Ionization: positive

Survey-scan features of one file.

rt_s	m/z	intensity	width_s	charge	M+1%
612	100.011	9.1e0	2	-	-
612	165.987	8.1e0	4	-	-
612	153.136	6.2e0	3	-	-
613	149.963	8.1e0	7	-	-
613	109.021	5.1e0	5	-	-
613	195.995	3.0e0	3	-	-
613	271.237	3.0e0	4	-	-
614	381.273	9.4e0	8	-	-
614	100.512	2.5e1	5	-	-
614	141.004	1.3e1	4	-	-
615	730.304	2.9e1	6	-	-
615	102.130	7.6e0	2	-	-
615	110.525	6.2e0	5	-	-
615	124.965	5.1e0	6	-	-
615	161.972	2.0e0	3	-	-
616	259.886	6.1e0	4	-	-
616	389.817	3.0e0	4	-	-
616	110.970	2.0e0	3	-	-
616	140.998	1.5e1	4	-	-
617	730.292	1.8e1	4	-	-
617	145.952	8.1e0	3	-	-
617	313.074	4.1e0	3	-	-
617	155.987	3.0e0	4	-	-
617	201.014	9.1e0	3	-	-
617	366.140	9.1e0	4	-	-
617	101.966	3.3e0	7	-	-
618	112.963	1.8e1	7	-	-
618	223.987	6.1e0	3	-	-
618	147.984	4.4e0	4	-	-
618	110.970	2.0e0	3	-	-
618	169.982	2.3e1	5	-	-
618	117.966	1.1e1	3	-	-
618	304.899	6.1e0	4	-	-
619	476.285	3.0e1	8	-	-
619	124.955	4.1e0	3	-	-
619	265.887	3.0e0	4	-	-
619	731.299	8.2e0	4	-	-
619	147.936	4.1e0	4	-	-
619	202.952	3.0e0	3	-	-
620	699.368	1.3e1	4	-	-
